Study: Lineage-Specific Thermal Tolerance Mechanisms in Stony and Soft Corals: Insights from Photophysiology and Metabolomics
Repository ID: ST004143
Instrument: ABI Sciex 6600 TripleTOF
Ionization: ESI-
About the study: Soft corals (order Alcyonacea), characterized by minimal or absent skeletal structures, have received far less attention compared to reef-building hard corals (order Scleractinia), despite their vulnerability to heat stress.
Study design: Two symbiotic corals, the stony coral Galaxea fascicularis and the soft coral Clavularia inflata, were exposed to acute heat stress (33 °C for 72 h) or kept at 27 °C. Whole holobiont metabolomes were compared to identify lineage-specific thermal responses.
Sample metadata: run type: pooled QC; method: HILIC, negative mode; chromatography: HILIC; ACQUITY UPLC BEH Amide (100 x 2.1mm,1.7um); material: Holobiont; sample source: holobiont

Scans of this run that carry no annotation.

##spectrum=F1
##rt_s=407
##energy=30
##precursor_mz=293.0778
Mass | abundance
--- | ---
62.991 | 263
100.040 | 110
115.027 | 173
116.927 | 123
128.034 | 999
164.038 | 487
167.080 | 247
214.913 | 228
220.148 | 148
221.155 | 224
232.923 | 333
236.102 | 168
257.053 | 89
274.878 | 212

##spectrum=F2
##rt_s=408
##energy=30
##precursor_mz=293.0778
Mass | abundance
--- | ---
62.991 | 626
100.037 | 158
115.035 | 304
128.035 | 999
149.012 | 192
164.040 | 485
167.080 | 550
213.061 | 230
214.913 | 439
220.145 | 281
221.154 | 703
232.926 | 746
236.105 | 194
274.874 | 418

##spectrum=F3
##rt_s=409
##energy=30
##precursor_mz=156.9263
Mass | abundance
--- | ---
59.015 | 999
76.970 | 549

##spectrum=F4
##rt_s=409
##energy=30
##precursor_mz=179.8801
Mass | abundance
--- | ---
99.928 | 999

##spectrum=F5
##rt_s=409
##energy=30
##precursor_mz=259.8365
Mass | abundance
--- | ---
99.924 | 76
115.921 | 37
179.884 | 999

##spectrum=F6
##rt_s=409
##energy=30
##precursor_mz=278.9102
Mass | abundance
--- | ---
136.952 | 496
138.937 | 999
198.955 | 598
238.875 | 982

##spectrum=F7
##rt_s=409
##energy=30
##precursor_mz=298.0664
Mass | abundance
--- | ---
78.959 | 982
138.014 | 999

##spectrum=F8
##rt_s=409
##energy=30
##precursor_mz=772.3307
Mass | abundance
--- | ---
201.116 | 10
451.217 | 47
576.746 | 12
597.277 | 48
597.303 | 18
615.288 | 18
736.298 | 63
736.322 | 20
754.323 | 334
772.340 | 999

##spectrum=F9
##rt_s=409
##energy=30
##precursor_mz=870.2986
Mass | abundance
--- | ---
754.294 | 22
754.329 | 59
772.340 | 999
870.311 | 23

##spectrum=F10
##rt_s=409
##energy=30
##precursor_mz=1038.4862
Mass | abundance
--- | ---
772.308 | 999
1038.489 | 965

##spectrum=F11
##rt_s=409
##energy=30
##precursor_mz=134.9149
Mass | abundance
--- | ---
95.953 | 999
99.930 | 340
99.949 | 340

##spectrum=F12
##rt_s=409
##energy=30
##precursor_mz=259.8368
Mass | abundance
--- | ---
99.926 | 35
179.882 | 999

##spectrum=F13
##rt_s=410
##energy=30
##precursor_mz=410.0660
Mass | abundance
--- | ---
142.054 | 999

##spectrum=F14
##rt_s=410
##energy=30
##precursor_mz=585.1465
Mass | abundance
--- | ---
96.959 | 999

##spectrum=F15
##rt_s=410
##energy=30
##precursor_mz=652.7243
Mass | abundance
--- | ---
456.780 | 999
554.739 | 66

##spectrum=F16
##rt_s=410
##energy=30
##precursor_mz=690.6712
Mass | abundance
--- | ---
494.747 | 999
494.780 | 258
592.684 | 212
592.713 | 829
592.750 | 106

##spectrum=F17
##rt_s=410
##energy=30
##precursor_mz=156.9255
Mass | abundance
--- | ---
59.015 | 999
61.017 | 190
76.971 | 535

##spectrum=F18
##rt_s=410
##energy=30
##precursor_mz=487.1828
Mass | abundance
--- | ---
96.008 | 252
96.961 | 379
210.047 | 559
226.095 | 386
242.072 | 999
244.105 | 802

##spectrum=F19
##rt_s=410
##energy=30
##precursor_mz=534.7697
Mass | abundance
--- | ---
314.854 | 113
338.830 | 999
434.805 | 400
436.778 | 200
436.799 | 534
436.825 | 267

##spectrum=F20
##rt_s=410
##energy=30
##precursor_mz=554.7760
Mass | abundance
--- | ---
238.872 | 63
336.845 | 385
358.830 | 999
456.763 | 188
456.788 | 807

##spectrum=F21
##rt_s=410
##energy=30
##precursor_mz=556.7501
Mass | abundance
--- | ---
218.897 | 49
338.846 | 552
358.824 | 284
360.820 | 316
458.767 | 143
458.795 | 999

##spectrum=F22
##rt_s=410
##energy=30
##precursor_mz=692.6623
Mass | abundance
--- | ---
434.833 | 499
494.753 | 532
496.731 | 266
496.756 | 999
594.703 | 875
594.747 | 437

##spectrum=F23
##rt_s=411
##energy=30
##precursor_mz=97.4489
Mass | abundance
--- | ---
79.957 | 65
80.957 | 999

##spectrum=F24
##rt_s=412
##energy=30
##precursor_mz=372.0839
Mass | abundance
--- | ---
79.959 | 65
96.960 | 999
257.053 | 70

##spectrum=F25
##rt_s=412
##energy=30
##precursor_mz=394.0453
Mass | abundance
--- | ---
59.013 | 260
96.960 | 999
98.955 | 252
116.926 | 183
128.033 | 287
295.839 | 581
296.057 | 145

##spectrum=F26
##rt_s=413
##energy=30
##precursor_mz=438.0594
Mass | abundance
--- | ---
86.024 | 635
96.957 | 618
114.021 | 609
128.038 | 645
213.089 | 999
291.071 | 584

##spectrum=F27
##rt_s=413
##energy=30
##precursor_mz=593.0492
Mass | abundance
--- | ---
239.064 | 28
296.085 | 23
314.095 | 122
346.070 | 470
348.086 | 27
380.056 | 108
495.083 | 999

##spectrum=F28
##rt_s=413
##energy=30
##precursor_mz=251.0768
Mass | abundance
--- | ---
251.139 | 999

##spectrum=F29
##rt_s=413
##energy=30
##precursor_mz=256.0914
Mass | abundance
--- | ---
127.047 | 999

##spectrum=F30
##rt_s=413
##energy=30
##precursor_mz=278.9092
Mass | abundance
--- | ---
78.961 | 27
96.960 | 23
198.951 | 49
218.923 | 23
260.861 | 999

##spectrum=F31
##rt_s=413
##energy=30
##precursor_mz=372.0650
Mass | abundance
--- | ---
96.958 | 999

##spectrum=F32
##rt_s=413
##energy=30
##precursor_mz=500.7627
Mass | abundance
--- | ---
96.965 | 65
238.895 | 999
300.873 | 65
380.804 | 37
402.778 | 104
402.791 | 189

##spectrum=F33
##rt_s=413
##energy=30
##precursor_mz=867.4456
Mass | abundance
--- | ---
238.892 | 53
867.439 | 999

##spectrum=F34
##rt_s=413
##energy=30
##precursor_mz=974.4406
Mass | abundance
--- | ---
238.894 | 105
867.448 | 999

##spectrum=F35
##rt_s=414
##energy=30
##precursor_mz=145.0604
Mass | abundance
--- | ---
56.996 | 290
60.993 | 999

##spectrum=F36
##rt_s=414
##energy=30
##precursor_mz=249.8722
Mass | abundance
--- | ---
59.012 | 28
78.956 | 80
158.926 | 999
238.889 | 640

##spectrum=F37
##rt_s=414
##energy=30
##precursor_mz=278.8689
Mass | abundance
--- | ---
198.949 | 28
260.861 | 999

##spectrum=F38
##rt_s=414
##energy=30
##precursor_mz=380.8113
Mass | abundance
--- | ---
260.857 | 666
260.876 | 999
380.816 | 483

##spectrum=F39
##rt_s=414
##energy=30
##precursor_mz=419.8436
Mass | abundance
--- | ---
278.853 | 121
280.848 | 254
358.819 | 328
401.835 | 999

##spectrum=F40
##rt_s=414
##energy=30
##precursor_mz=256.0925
Mass | abundance
--- | ---
109.035 | 999

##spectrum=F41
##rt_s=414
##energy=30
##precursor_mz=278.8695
Mass | abundance
--- | ---
78.959 | 24
158.920 | 28
260.862 | 999
260.919 | 22

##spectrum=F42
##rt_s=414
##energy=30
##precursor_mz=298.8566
Mass | abundance
--- | ---
218.897 | 38
280.846 | 999
298.853 | 59

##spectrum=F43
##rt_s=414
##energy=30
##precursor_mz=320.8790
Mass | abundance
--- | ---
240.872 | 27
260.860 | 999

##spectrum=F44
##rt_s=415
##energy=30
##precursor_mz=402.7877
Mass | abundance
--- | ---
158.923 | 246
238.894 | 302
260.861 | 999
358.820 | 185

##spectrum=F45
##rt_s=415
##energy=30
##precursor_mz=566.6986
Mass | abundance
--- | ---
238.883 | 162
362.820 | 999
464.757 | 905

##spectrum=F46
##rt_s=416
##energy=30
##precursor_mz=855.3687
Mass | abundance
--- | ---
837.361 | 65
855.361 | 999

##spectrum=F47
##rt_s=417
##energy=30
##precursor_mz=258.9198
Mass | abundance
--- | ---
214.916 | 999

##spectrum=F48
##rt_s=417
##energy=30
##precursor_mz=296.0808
Mass | abundance
--- | ---
128.034 | 999

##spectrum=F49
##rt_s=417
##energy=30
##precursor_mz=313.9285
Mass | abundance
--- | ---
61.988 | 999

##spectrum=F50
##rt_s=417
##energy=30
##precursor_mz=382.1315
Mass | abundance
--- | ---
59.017 | 999
382.134 | 847

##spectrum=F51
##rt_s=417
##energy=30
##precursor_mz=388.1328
Mass | abundance
--- | ---
128.037 | 999
145.098 | 567
146.045 | 569

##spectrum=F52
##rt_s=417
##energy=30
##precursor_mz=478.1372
Mass | abundance
--- | ---
61.989 | 999
238.892 | 38
391.049 | 21

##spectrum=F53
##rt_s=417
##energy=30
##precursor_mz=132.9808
Mass | abundance
--- | ---
43.020 | 310
59.014 | 999
96.964 | 349
115.919 | 255

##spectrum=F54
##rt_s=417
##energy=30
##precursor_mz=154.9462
Mass | abundance
--- | ---
59.014 | 999
76.971 | 34
136.937 | 47

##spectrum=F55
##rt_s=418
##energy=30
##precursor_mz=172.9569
Mass | abundance
--- | ---
76.970 | 67
136.936 | 999
154.945 | 77

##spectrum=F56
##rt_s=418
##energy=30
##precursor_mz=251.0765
Mass | abundance
--- | ---
61.991 | 999

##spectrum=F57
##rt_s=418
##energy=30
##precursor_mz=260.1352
Mass | abundance
--- | ---
41.018 | 999
144.113 | 936

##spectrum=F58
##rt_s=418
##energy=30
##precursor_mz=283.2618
Mass | abundance
--- | ---
59.013 | 999
154.059 | 646
283.262 | 584

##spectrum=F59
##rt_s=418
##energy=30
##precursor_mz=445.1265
Mass | abundance
--- | ---
59.016 | 51
61.988 | 999
78.958 | 59

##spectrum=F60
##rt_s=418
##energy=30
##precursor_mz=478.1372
Mass | abundance
--- | ---
61.989 | 999

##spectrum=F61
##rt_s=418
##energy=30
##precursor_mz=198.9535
Mass | abundance
--- | ---
43.005 | 171
59.013 | 999
99.923 | 520
116.953 | 562

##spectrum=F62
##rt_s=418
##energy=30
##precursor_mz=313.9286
Mass | abundance
--- | ---
61.988 | 999

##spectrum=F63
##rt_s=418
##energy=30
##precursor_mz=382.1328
Mass | abundance
--- | ---
59.015 | 352
83.013 | 626
100.037 | 458
119.034 | 999

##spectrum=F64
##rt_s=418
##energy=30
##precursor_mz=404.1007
Mass | abundance
--- | ---
61.990 | 999

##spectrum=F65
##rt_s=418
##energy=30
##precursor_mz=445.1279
Mass | abundance
--- | ---
61.989 | 999

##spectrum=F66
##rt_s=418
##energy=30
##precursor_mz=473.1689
Mass | abundance
--- | ---
41.999 | 142
130.066 | 999
131.043 | 84
167.054 | 94
227.070 | 550
244.102 | 456
265.136 | 119
341.119 | 135
342.872 | 270
473.166 | 953

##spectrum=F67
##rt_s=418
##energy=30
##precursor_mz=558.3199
Mass | abundance
--- | ---
272.169 | 97
514.299 | 999
514.329 | 100
558.327 | 867

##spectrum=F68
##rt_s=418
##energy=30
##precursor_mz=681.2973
Mass | abundance
--- | ---
265.142 | 999
265.151 | 652

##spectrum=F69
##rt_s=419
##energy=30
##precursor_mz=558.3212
Mass | abundance
--- | ---
255.143 | 34
272.158 | 21
272.174 | 36
438.126 | 45
457.285 | 124
514.295 | 890
539.953 | 20
558.328 | 999

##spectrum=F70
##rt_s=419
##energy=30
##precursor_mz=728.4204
Mass | abundance
--- | ---
141.020 | 181
684.398 | 999
684.424 | 300

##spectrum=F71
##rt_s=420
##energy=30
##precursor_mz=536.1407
Mass | abundance
--- | ---
61.988 | 999
141.015 | 26
179.048 | 23
260.878 | 143
265.152 | 28

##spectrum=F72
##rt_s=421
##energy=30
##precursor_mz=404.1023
Mass | abundance
--- | ---
61.988 | 999

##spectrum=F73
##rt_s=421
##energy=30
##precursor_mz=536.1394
Mass | abundance
--- | ---
61.988 | 999

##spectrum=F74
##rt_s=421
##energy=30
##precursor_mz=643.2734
Mass | abundance
--- | ---
497.206 | 999
626.242 | 560

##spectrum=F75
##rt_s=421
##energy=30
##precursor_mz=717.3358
Mass | abundance
--- | ---
717.312 | 211
717.340 | 999

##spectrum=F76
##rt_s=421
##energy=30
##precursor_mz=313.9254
Mass | abundance
--- | ---
61.988 | 999

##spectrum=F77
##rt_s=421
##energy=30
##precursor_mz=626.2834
Mass | abundance
--- | ---
399.202 | 141
626.291 | 999

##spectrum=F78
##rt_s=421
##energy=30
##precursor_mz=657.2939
Mass | abundance
--- | ---
59.016 | 100
141.011 | 123
657.300 | 999

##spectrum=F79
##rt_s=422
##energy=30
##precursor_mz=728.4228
Mass | abundance
--- | ---
684.381 | 48
684.399 | 32
728.420 | 999

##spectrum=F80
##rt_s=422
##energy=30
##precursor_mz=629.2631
Mass | abundance
--- | ---
258.124 | 22
370.126 | 33
483.189 | 33
483.199 | 15
498.195 | 31
611.252 | 54
612.192 | 37
612.242 | 60
629.260 | 999

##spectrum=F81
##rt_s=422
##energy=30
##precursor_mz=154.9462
Mass | abundance
--- | ---
59.014 | 999
76.970 | 38
136.940 | 49

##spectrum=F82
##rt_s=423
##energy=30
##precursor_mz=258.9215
Mass | abundance
--- | ---
59.015 | 999
196.918 | 608
240.902 | 673

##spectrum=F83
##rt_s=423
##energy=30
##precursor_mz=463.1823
Mass | abundance
--- | ---
61.988 | 368
169.061 | 202
256.125 | 623
257.062 | 999

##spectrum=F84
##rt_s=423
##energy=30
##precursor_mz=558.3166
Mass | abundance
--- | ---
272.177 | 169
514.293 | 999
514.320 | 232
528.332 | 141
540.276 | 95
558.321 | 993

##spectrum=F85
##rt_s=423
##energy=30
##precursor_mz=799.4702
Mass | abundance
--- | ---
755.412 | 7
755.453 | 47
799.463 | 999

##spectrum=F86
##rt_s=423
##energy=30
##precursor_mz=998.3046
Mass | abundance
--- | ---
995.114 | 12
998.313 | 999

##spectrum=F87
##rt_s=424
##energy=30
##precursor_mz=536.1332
Mass | abundance
--- | ---
61.989 | 6
152.994 | 95
444.077 | 50
444.104 | 50
536.137 | 999

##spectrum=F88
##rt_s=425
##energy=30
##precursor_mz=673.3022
Mass | abundance
--- | ---
655.319 | 999

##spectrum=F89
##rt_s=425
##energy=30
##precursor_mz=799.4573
Mass | abundance
--- | ---
755.404 | 32
799.469 | 999

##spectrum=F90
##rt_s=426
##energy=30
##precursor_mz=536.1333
Mass | abundance
--- | ---
59.013 | 9
141.015 | 17
152.995 | 81
444.091 | 84
536.135 | 999

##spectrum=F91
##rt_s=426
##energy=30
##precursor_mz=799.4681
Mass | abundance
--- | ---
755.431 | 172
799.463 | 999
